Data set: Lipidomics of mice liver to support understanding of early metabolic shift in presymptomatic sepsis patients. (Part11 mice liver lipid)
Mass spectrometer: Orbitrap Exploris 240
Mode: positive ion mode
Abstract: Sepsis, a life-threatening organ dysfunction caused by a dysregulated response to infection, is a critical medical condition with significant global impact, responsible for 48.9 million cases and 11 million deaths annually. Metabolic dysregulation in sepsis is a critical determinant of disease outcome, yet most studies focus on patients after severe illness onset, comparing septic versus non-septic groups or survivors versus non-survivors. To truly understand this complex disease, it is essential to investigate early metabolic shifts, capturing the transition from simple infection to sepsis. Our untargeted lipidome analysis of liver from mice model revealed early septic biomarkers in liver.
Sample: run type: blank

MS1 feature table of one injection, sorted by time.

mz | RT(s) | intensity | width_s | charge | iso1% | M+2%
733.801 | 1239 | 7.1e4 | 5 | - | - | -
834.616 | 1239 | 6.5e4 | 12 | - | - | -
875.318 | 1239 | 6.5e4 | 16 | - | - | -
760.556 | 1239 | 6.4e4 | 5 | - | - | -
793.579 | 1239 | 6.3e4 | 8 | - | - | -
322.210 | 1239 | 5.5e4 | 24 | - | - | -
500.379 | 1239 | 5.0e4 | 7 | - | - | -
616.463 | 1239 | 1.7e5 | 409 | - | - | -
437.875 | 1239 | 9.9e4 | 115 | - | - | -
895.334 | 1239 | 8.0e4 | 43 | - | - | -
494.442 | 1239 | 7.7e4 | 50 | - | - | -
565.761 | 1239 | 6.5e4 | 9 | - | - | -
675.508 | 1239 | 5.8e4 | 11 | - | - | -
585.109 | 1239 | 5.5e4 | 13 | - | - | -
285.154 | 1239 | 5.3e4 | 43 | - | - | -
865.528 | 1239 | 5.0e4 | 26 | - | - | -
734.528 | 1239 | 4.9e4 | 7 | - | - | -
983.715 | 1240 | 8.8e4 | 37 | - | - | -
391.284 | 1240 | 7.4e4 | 40 | - | - | -
477.301 | 1240 | 6.6e4 | 5 | - | - | -
991.734 | 1240 | 6.2e4 | 5 | - | - | -
498.452 | 1240 | 5.7e4 | 43 | - | - | -
611.185 | 1240 | 5.6e4 | 10 | - | - | -
609.881 | 1240 | 5.5e4 | 7 | - | - | -
672.527 | 1240 | 5.0e4 | 18 | - | - | -
741.543 | 1241 | 8.8e4 | 3 | - | - | -
760.058 | 1241 | 8.8e4 | 35 | - | - | -
830.610 | 1241 | 6.4e4 | 9 | - | - | -
251.047 | 1241 | 5.8e4 | 17 | - | - | -
329.005 | 1241 | 5.8e4 | 20 | - | - | -
1129.834 | 1241 | 5.3e4 | 4 | 2 | 133 | -
685.204 | 1241 | 8.3e4 | 51 | - | - | -
377.326 | 1241 | 7.9e4 | 55 | - | - | -
229.180 | 1241 | 6.5e4 | 28 | - | - | -
695.519 | 1241 | 6.5e4 | 11 | - | - | -
508.457 | 1241 | 6.0e4 | 5 | - | - | -
491.309 | 1241 | 5.8e4 | 24 | - | - | -
933.362 | 1241 | 5.4e4 | 4 | 3 | 175 | -
299.062 | 1241 | 5.0e4 | 6 | - | - | -
753.063 | 1242 | 1.6e5 | 53 | - | - | -
762.562 | 1242 | 9.7e4 | 37 | - | - | -
682.514 | 1242 | 7.9e4 | 34 | - | - | -
876.638 | 1242 | 7.8e4 | 9 | - | - | -
717.441 | 1242 | 6.7e4 | 59 | - | - | -
656.495 | 1242 | 5.7e4 | 5 | - | - | -
748.544 | 1243 | 1.0e5 | 24 | - | - | -
688.519 | 1243 | 7.0e4 | 31 | - | - | -
321.263 | 1243 | 6.7e4 | 60 | - | - | -
792.575 | 1243 | 6.6e4 | 13 | - | - | -
1034.678 | 1243 | 1.3e5 | 301 | - | - | -
743.544 | 1243 | 8.2e4 | 12 | - | - | -
777.235 | 1243 | 7.1e4 | 6 | - | - | -
746.560 | 1243 | 6.4e4 | 20 | - | - | -
719.854 | 1243 | 6.3e4 | 14 | - | - | -
702.215 | 1243 | 6.0e4 | 3 | - | - | -
425.364 | 1243 | 5.9e4 | 37 | - | - | -
821.606 | 1243 | 5.2e4 | 9 | - | - | -
876.532 | 1243 | 5.2e4 | 12 | - | - | -
1021.700 | 1243 | 5.1e4 | 4 | - | - | -
893.545 | 1244 | 9.2e4 | 73 | - | - | -
624.236 | 1244 | 5.9e4 | 26 | - | - | -
480.841 | 1244 | 5.1e4 | 5 | - | - | -
342.869 | 1244 | 4.9e4 | 17 | - | - | -
1091.744 | 1244 | 4.7e4 | 5 | - | - | -
1042.771 | 1245 | 8.9e4 | 41 | - | - | -
827.607 | 1245 | 8.2e4 | 8 | - | - | -
775.565 | 1245 | 7.5e4 | 44 | - | - | -
259.916 | 1245 | 4.8e4 | 8 | - | - | -
963.704 | 1245 | 4.8e4 | 7 | - | - | -
767.562 | 1245 | 1.1e5 | 13 | 1 | 63 | -
818.593 | 1245 | 9.9e4 | 21 | - | - | -
735.538 | 1245 | 9.8e4 | 14 | - | - | -
661.495 | 1245 | 8.8e4 | 64 | - | - | -
985.729 | 1245 | 8.6e4 | 78 | - | - | -
354.895 | 1245 | 8.0e4 | 17 | - | - | -
782.582 | 1245 | 7.2e4 | 16 | - | - | -
436.400 | 1245 | 6.6e4 | 68 | - | - | -
585.109 | 1245 | 6.4e4 | 10 | - | - | -
759.673 | 1245 | 6.1e4 | 6 | - | - | -
573.440 | 1245 | 5.8e4 | 10 | - | - | -
979.764 | 1245 | 4.8e4 | 14 | - | - | -
701.192 | 1246 | 1.2e5 | 69 | - | - | -
927.688 | 1246 | 1.0e5 | 60 | - | - | -
738.043 | 1246 | 7.5e4 | 5 | - | - | -
779.580 | 1246 | 7.2e4 | 5 | - | - | -
701.409 | 1246 | 6.4e4 | 21 | - | - | -
595.371 | 1246 | 6.3e4 | 15 | - | - | -
1071.791 | 1246 | 6.1e4 | 9 | - | - | -
427.847 | 1246 | 5.3e4 | 7 | - | - | -
659.514 | 1246 | 4.8e4 | 15 | - | - | -
578.939 | 1247 | 7.7e4 | 5 | - | - | -
607.960 | 1247 | 6.9e4 | 6 | - | - | -
756.555 | 1247 | 5.6e4 | 11 | - | - | -
565.567 | 1247 | 5.1e4 | 6 | - | - | -
466.374 | 1247 | 5.1e4 | 9 | - | - | -
926.687 | 1247 | 1.0e5 | 61 | - | - | -
848.629 | 1247 | 7.3e4 | 7 | - | - | -
535.335 | 1247 | 7.0e4 | 25 | - | - | -
731.037 | 1247 | 6.6e4 | 4 | - | - | -
895.667 | 1247 | 6.0e4 | 8 | - | - | -
797.588 | 1247 | 5.8e4 | 4 | - | - | -
339.345 | 1247 | 5.3e4 | 32 | - | - | -
320.960 | 1247 | 4.7e4 | 7 | - | - | -
778.583 | 1248 | 1.1e5 | 46 | - | - | -
505.863 | 1248 | 8.5e4 | 73 | - | - | -
847.618 | 1248 | 7.4e4 | 13 | - | - | -
972.390 | 1248 | 7.4e4 | 11 | - | - | -
380.337 | 1248 | 6.4e4 | 23 | - | - | -
731.203 | 1248 | 6.1e4 | 11 | 3 | 203 | -
220.003 | 1248 | 5.5e4 | 5 | - | - | -
587.868 | 1248 | 5.1e4 | 25 | - | - | -
714.528 | 1249 | 8.6e4 | 14 | - | - | -
379.917 | 1249 | 8.2e4 | 115 | - | - | -
719.535 | 1249 | 6.7e4 | 5 | - | - | -
298.347 | 1249 | 5.2e4 | 20 | - | - | -
687.507 | 1249 | 1.2e5 | 14 | - | - | -
716.521 | 1249 | 1.1e5 | 6 | - | - | -
844.618 | 1249 | 1.0e5 | 4 | - | - | -
772.568 | 1249 | 9.6e4 | 12 | - | - | -
836.622 | 1249 | 8.6e4 | 8 | - | - | -
751.556 | 1249 | 7.8e4 | 12 | - | - | -
835.618 | 1249 | 7.7e4 | 12 | - | - | -
762.821 | 1249 | 7.5e4 | 10 | - | - | -
818.277 | 1249 | 7.1e4 | 11 | - | - | -
322.210 | 1249 | 6.4e4 | 20 | - | - | -
796.582 | 1249 | 6.2e4 | 7 | - | - | -
769.565 | 1249 | 5.9e4 | 7 | - | - | -
406.389 | 1249 | 5.2e4 | 8 | - | - | -
475.415 | 1249 | 5.2e4 | 11 | - | - | -
381.298 | 1249 | 4.7e4 | 9 | - | - | -
614.410 | 1249 | 4.6e4 | 7 | - | - | -
956.708 | 1250 | 7.4e4 | 31 | - | - | -
749.548 | 1251 | 1.0e5 | 9 | - | - | -
898.668 | 1251 | 7.2e4 | 54 | - | - | -
516.374 | 1251 | 6.3e4 | 28 | - | - | -
1091.743 | 1251 | 5.3e4 | 7 | - | - | -
914.679 | 1251 | 8.2e4 | 18 | - | - | -
864.634 | 1251 | 7.2e4 | 4 | - | - | -
734.529 | 1251 | 6.9e4 | 10 | - | - | -
628.464 | 1251 | 6.7e4 | 124 | - | - | -
875.986 | 1251 | 6.3e4 | 13 | - | - | -
876.640 | 1251 | 5.9e4 | 5 | - | - | -
732.546 | 1252 | 1.4e5 | 52 | - | - | -
776.573 | 1252 | 7.6e4 | 7 | - | - | -
745.878 | 1252 | 7.3e4 | 7 | - | - | -
297.203 | 1252 | 5.5e4 | 9 | - | - | -
717.441 | 1252 | 5.5e4 | 11 | - | - | -
914.013 | 1252 | 5.4e4 | 9 | - | - | -
534.283 | 1252 | 4.9e4 | 7 | - | - | -
817.609 | 1253 | 1.6e5 | 20 | - | - | -
739.887 | 1253 | 1.1e5 | 30 | 1 | 57 | -
705.519 | 1253 | 7.1e4 | 8 | - | - | -
1014.752 | 1253 | 7.0e4 | 24 | - | - | -
965.714 | 1253 | 6.5e4 | 30 | - | - | -
806.594 | 1253 | 6.1e4 | 12 | - | - | -
993.742 | 1253 | 5.5e4 | 14 | - | - | -
528.411 | 1253 | 1.7e5 | 459 | - | - | -
206.894 | 1253 | 7.8e4 | 231 | - | - | -
1043.772 | 1253 | 7.8e4 | 33 | - | - | -
1024.621 | 1253 | 7.3e4 | 32 | - | - | -
771.566 | 1253 | 6.9e4 | 5 | - | - | -
659.480 | 1253 | 6.2e4 | 5 | - | - | -
477.302 | 1253 | 5.9e4 | 8 | - | - | -
480.426 | 1253 | 5.0e4 | 8 | - | - | -
1063.786 | 1253 | 4.9e4 | 11 | - | - | -
565.567 | 1253 | 4.8e4 | 5 | - | - | -
673.414 | 1253 | 4.6e4 | 9 | - | - | -
760.547 | 1254 | 9.1e4 | 7 | - | - | -
832.607 | 1254 | 8.9e4 | 15 | - | - | -
1071.792 | 1254 | 7.2e4 | 4 | - | - | -
661.496 | 1254 | 6.9e4 | 12 | - | - | -
792.572 | 1254 | 6.4e4 | 8 | - | - | -
789.079 | 1254 | 6.2e4 | 5 | - | - | -
1068.647 | 1254 | 6.0e4 | 8 | - | - | -
798.928 | 1254 | 5.3e4 | 5 | - | - | -
300.202 | 1254 | 5.0e4 | 14 | - | - | -
277.910 | 1254 | 1.5e5 | 184 | - | - | -
390.401 | 1254 | 1.2e5 | 124 | - | - | -
691.507 | 1254 | 1.1e5 | 10 | - | - | -
791.588 | 1254 | 9.6e4 | 26 | - | - | -
301.142 | 1254 | 8.1e4 | 245 | - | - | -
779.575 | 1254 | 7.0e4 | 3 | - | - | -
718.530 | 1254 | 6.9e4 | 5 | - | - | -
342.191 | 1254 | 6.2e4 | 7 | - | - | -
776.473 | 1254 | 5.5e4 | 11 | - | - | -
665.460 | 1254 | 5.4e4 | 16 | - | - | -
237.083 | 1254 | 5.1e4 | 9 | - | - | -
894.661 | 1255 | 7.4e4 | 18 | - | - | -
672.526 | 1255 | 5.1e4 | 11 | - | - | -
549.917 | 1255 | 4.6e4 | 7 | - | - | -
345.898 | 1256 | 1.5e5 | 147 | - | - | -
1040.633 | 1256 | 6.7e4 | 18 | - | - | -
920.557 | 1256 | 5.4e4 | 15 | - | - | -
267.132 | 1256 | 5.1e4 | 29 | - | - | -
464.431 | 1256 | 4.8e4 | 5 | - | - | -
490.918 | 1256 | 4.7e4 | 4 | - | - | -
413.885 | 1257 | 7.5e4 | 147 | - | - | -
521.830 | 1257 | 7.3e4 | 50 | - | - | -
709.824 | 1257 | 6.4e4 | 7 | - | - | -
653.408 | 1257 | 6.0e4 | 13 | - | - | -
220.003 | 1257 | 5.2e4 | 5 | - | - | -
262.050 | 1257 | 5.0e4 | 6 | - | - | -
259.916 | 1257 | 4.7e4 | 9 | - | - | -
953.581 | 1257 | 6.2e4 | 6 | - | - | -
631.393 | 1257 | 6.1e4 | 16 | - | - | -
513.322 | 1257 | 5.9e4 | 12 | - | - | -
389.973 | 1257 | 5.6e4 | 12 | - | - | -
498.452 | 1257 | 5.6e4 | 10 | - | - | -
565.855 | 1257 | 5.4e4 | 24 | - | - | -
568.348 | 1257 | 5.0e4 | 5 | - | - | -
865.530 | 1257 | 4.9e4 | 7 | - | - | -
573.852 | 1258 | 7.6e4 | 109 | - | - | -
481.872 | 1258 | 7.3e4 | 85 | - | - | -
641.837 | 1258 | 7.0e4 | 82 | - | - | -
412.853 | 1258 | 6.9e4 | 43 | - | - | -
480.841 | 1258 | 5.7e4 | 8 | - | - | -
876.532 | 1258 | 5.7e4 | 11 | - | - | -
616.816 | 1258 | 5.6e4 | 7 | - | - | -
548.828 | 1258 | 5.4e4 | 11 | - | - | -
352.898 | 1258 | 2.1e5 | 46 | - | - | -
569.434 | 1258 | 1.8e5 | 64 | 1 | 21 | -
332.331 | 1258 | 1.6e5 | 83 | - | - | -
447.904 | 1258 | 1.4e5 | 92 | - | - | -
422.882 | 1258 | 1.1e5 | 16 | - | - | -
410.856 | 1258 | 1.0e5 | 120 | - | - | -
546.831 | 1258 | 8.3e4 | 109 | - | - | -
626.845 | 1258 | 7.9e4 | 6 | - | - | -
694.834 | 1258 | 7.7e4 | 7 | - | - | -
614.818 | 1258 | 7.4e4 | 95 | - | - | -
682.806 | 1258 | 6.7e4 | 9 | - | - | -
534.865 | 1258 | 6.6e4 | 9 | - | - | -
692.835 | 1259 | 2.0e5 | 7 | - | - | -
261.131 | 1259 | 1.1e5 | 9 | - | - | -
964.783 | 1259 | 1.1e5 | 6 | - | - | -
515.892 | 1259 | 1.0e5 | 74 | - | - | -
583.879 | 1259 | 9.5e4 | 7 | - | - | -
312.362 | 1259 | 9.0e4 | 5 | - | - | -
490.870 | 1259 | 8.8e4 | 18 | - | - | -
558.857 | 1259 | 8.2e4 | 7 | - | - | -
273.167 | 1259 | 7.3e4 | 29 | - | - | -
608.385 | 1259 | 7.2e4 | 66 | - | - | -
762.822 | 1259 | 6.8e4 | 8 | - | - | -
557.348 | 1259 | 6.3e4 | 20 | - | - | -
750.793 | 1259 | 6.0e4 | 8 | - | - | -
262.916 | 1259 | 6.0e4 | 7 | - | - | -
286.310 | 1259 | 5.6e4 | 3 | - | - | -
446.296 | 1259 | 5.4e4 | 7 | - | - | -
311.929 | 1259 | 4.9e4 | 7 | - | - | -
777.812 | 1259 | 4.8e4 | 5 | - | - | -
760.822 | 1260 | 1.9e5 | 6 | - | - | -
828.809 | 1260 | 1.2e5 | 7 | - | - | -
310.009 | 1260 | 9.7e4 | 7 | - | - | -
651.866 | 1260 | 9.6e4 | 15 | - | - | -
284.331 | 1260 | 7.9e4 | 72 | - | - | -
942.787 | 1260 | 7.6e4 | 5 | - | - | -
670.840 | 1260 | 7.6e4 | 6 | - | - | -
602.853 | 1260 | 7.4e4 | 5 | - | - | -
398.890 | 1260 | 6.0e4 | 7 | - | - | -
818.779 | 1260 | 5.9e4 | 5 | - | - | -
787.840 | 1260 | 5.8e4 | 7 | - | - | -
466.877 | 1260 | 5.7e4 | 6 | - | - | -
340.932 | 1260 | 2.0e5 | 7 | - | - | -
204.957 | 1260 | 9.7e4 | 7 | - | - | -
896.797 | 1260 | 8.4e4 | 7 | - | - | -
549.860 | 1260 | 8.1e4 | 32 | - | - | -
922.799 | 1260 | 7.2e4 | 5 | 1 | 56 | -
1100.759 | 1260 | 6.9e4 | 5 | - | - | -
719.852 | 1260 | 6.7e4 | 8 | - | - | -
281.904 | 1260 | 6.5e4 | 4 | - | - | -
1032.772 | 1260 | 6.5e4 | 5 | - | - | -
874.803 | 1260 | 6.4e4 | 5 | - | - | -
738.828 | 1260 | 6.3e4 | 7 | - | - | -
553.854 | 1260 | 5.8e4 | 5 | - | - | -
318.937 | 1260 | 4.9e4 | 7 | - | - | -
845.798 | 1260 | 4.6e4 | 6 | - | - | -
906.828 | 1261 | 1.9e5 | 5 | - | - | -
680.869 | 1261 | 1.9e5 | 7 | 1 | 25 | -
346.009 | 1261 | 1.8e5 | 9 | - | - | -
748.856 | 1261 | 1.7e5 | 6 | 1 | 28 | -
582.863 | 1261 | 1.6e5 | 6 | - | - | -
514.875 | 1261 | 1.5e5 | 6 | - | - | -
1042.802 | 1261 | 1.5e5 | 3 | - | - | -
816.844 | 1261 | 1.4e5 | 6 | - | - | -
304.895 | 1261 | 1.3e5 | 13 | - | - | -
497.480 | 1261 | 1.3e5 | 3 | 2 | 55 | -
395.411 | 1261 | 1.2e5 | 3 | - | - | -
279.179 | 1261 | 1.2e5 | 6 | - | - | -
440.870 | 1261 | 1.1e5 | 7 | - | - | -
786.825 | 1261 | 1.1e5 | 5 | - | - | -
712.820 | 1261 | 8.2e4 | 5 | - | - | -
916.781 | 1261 | 7.6e4 | 4 | - | - | -
215.125 | 1261 | 7.3e4 | 12 | - | - | -
508.858 | 1261 | 7.0e4 | 7 | - | - | -
1110.789 | 1261 | 7.0e4 | 5 | - | - | -
1088.795 | 1261 | 6.2e4 | 3 | - | - | -
810.826 | 1261 | 5.9e4 | 5 | - | - | -
830.809 | 1261 | 5.2e4 | 5 | - | - | -
367.991 | 1261 | 4.8e4 | 12 | - | - | -
734.813 | 1261 | 4.7e4 | 4 | - | - | -
310.913 | 1261 | 4.7e4 | 8 | - | - | -
891.787 | 1261 | 4.6e4 | 5 | - | - | -
974.814 | 1262 | 1.8e5 | 3 | - | - | -
832.820 | 1262 | 1.7e5 | 5 | - | - | -
650.850 | 1262 | 1.5e5 | 5 | - | - | -
718.837 | 1262 | 1.5e5 | 5 | - | - | -
884.831 | 1262 | 1.4e5 | 5 | 1 | 26 | -
378.900 | 1262 | 1.4e5 | 7 | - | - | -
900.808 | 1262 | 1.4e5 | 4 | 1 | 23 | -
854.813 | 1262 | 1.2e5 | 5 | - | - | -
640.833 | 1262 | 1.2e5 | 5 | - | - | -
349.018 | 1262 | 1.1e5 | 6 | - | - | -
968.796 | 1262 | 1.1e5 | 5 | - | - | -
776.803 | 1262 | 1.0e5 | 6 | - | - | -
822.795 | 1262 | 9.5e4 | 7 | - | - | -
1036.786 | 1262 | 9.0e4 | 3 | - | - | -
952.819 | 1262 | 8.7e4 | 5 | - | - | -
1104.775 | 1262 | 8.4e4 | 4 | - | - | -
576.845 | 1262 | 8.3e4 | 6 | - | - | -
257.197 | 1262 | 8.2e4 | 11 | - | - | -
754.807 | 1262 | 8.2e4 | 6 | - | - | -
780.808 | 1262 | 7.4e4 | 5 | 1 | 58 | -
912.779 | 1262 | 7.1e4 | 7 | - | - | -
848.794 | 1262 | 7.1e4 | 5 | - | - | -
958.769 | 1262 | 7.0e4 | 5 | - | - | -
1172.756 | 1262 | 5.6e4 | 3 | - | - | -
742.839 | 1262 | 5.6e4 | 7 | - | - | -
946.800 | 1262 | 5.0e4 | 5 | - | - | -
309.131 | 1262 | 4.7e4 | 7 | - | - | -
764.833 | 1262 | 2.0e5 | 5 | 1 | 23 | -
220.935 | 1262 | 1.6e5 | 23 | - | - | -
504.859 | 1262 | 1.4e5 | 6 | - | - | -
844.790 | 1262 | 9.6e4 | 5 | - | - | -
1116.743 | 1262 | 8.7e4 | 4 | - | - | -
644.833 | 1262 | 7.9e4 | 6 | - | - | -
838.772 | 1262 | 7.6e4 | 5 | - | - | -
606.865 | 1262 | 7.5e4 | 7 | - | - | -
980.763 | 1262 | 7.4e4 | 7 | - | - | -
618.834 | 1262 | 6.9e4 | 9 | - | - | -
962.776 | 1262 | 6.5e4 | 3 | - | - | -
1026.755 | 1262 | 6.3e4 | 5 | - | - | -
878.815 | 1262 | 6.2e4 | 7 | - | - | -
1094.746 | 1262 | 6.1e4 | 4 | - | - | -
410.917 | 1262 | 5.5e4 | 6 | - | - | -
1310.689 | 1262 | 5.0e4 | 4 | - | - | -
1058.774 | 1262 | 4.8e4 | 3 | - | - | -
572.846 | 1263 | 1.3e5 | 5 | - | - | -
708.819 | 1263 | 1.1e5 | 5 | - | - | -
686.820 | 1263 | 8.5e4 | 7 | - | - | -
674.852 | 1263 | 8.4e4 | 7 | - | - | -
890.780 | 1263 | 8.3e4 | 6 | - | - | -
470.890 | 1263 | 8.2e4 | 12 | - | - | -
690.829 | 1263 | 6.8e4 | 7 | - | - | -
758.816 | 1263 | 6.3e4 | 5 | - | - | -
906.762 | 1263 | 6.1e4 | 3 | - | - | -
826.805 | 1263 | 5.3e4 | 6 | - | - | -
436.871 | 1264 | 1.6e5 | 5 | - | - | -
356.909 | 1264 | 1.5e5 | 9 | - | - | -
368.883 | 1264 | 1.5e5 | 6 | - | - | -
538.877 | 1264 | 7.3e4 | 10 | - | - | -
550.846 | 1264 | 7.3e4 | 9 | - | - | -
702.803 | 1264 | 7.1e4 | 5 | - | - | -
770.787 | 1264 | 6.6e4 | 5 | - | - | -
414.871 | 1264 | 6.5e4 | 23 | - | - | -
384.857 | 1264 | 5.1e4 | 4 | - | - | -
894.791 | 1264 | 5.0e4 | 5 | - | - | -
860.765 | 1264 | 4.7e4 | 4 | - | - | -
232.908 | 1264 | 1.5e5 | 8 | - | - | -
634.816 | 1264 | 7.9e4 | 5 | - | - | -
566.829 | 1264 | 7.6e4 | 7 | - | - | -
224.956 | 1264 | 7.2e4 | 6 | - | - | -
258.116 | 1264 | 6.7e4 | 11 | - | - | -
622.842 | 1264 | 5.9e4 | 10 | - | - | -
430.854 | 1265 | 9.8e4 | 9 | - | - | -
498.841 | 1265 | 9.6e4 | 7 | - | - | -
346.889 | 1265 | 7.2e4 | 9 | - | - | -
482.859 | 1265 | 6.1e4 | 15 | - | - | -
316.869 | 1265 | 5.7e4 | 5 | - | - | -
306.852 | 1266 | 9.9e4 | 7 | - | - | -
278.901 | 1266 | 7.6e4 | 11 | - | - | -
284.870 | 1266 | 6.2e4 | 10 | - | - | -
294.878 | 1268 | 1.5e5 | 15 | - | - | -
362.866 | 1268 | 1.4e5 | 14 | - | - | -
402.902 | 1268 | 8.7e4 | 19 | - | - | -
486.867 | 1268 | 7.4e4 | 22 | - | - | -
476.846 | 1268 | 4.6e4 | 11 | - | - | -
368.822 | 1270 | 5.1e4 | 11 | - | - | -
492.824 | 1271 | 4.6e4 | 18 | - | - | -
334.915 | 1275 | 9.7e4 | 31 | 1 | 22 | -
424.837 | 1275 | 7.2e4 | 28 | - | - | -
513.843 | 1278 | 2.1e5 | 4 | - | - | -
736.543 | 1278 | 1.1e5 | 3 | - | - | -
379.014 | 1283 | 1.5e5 | 6 | - | - | -
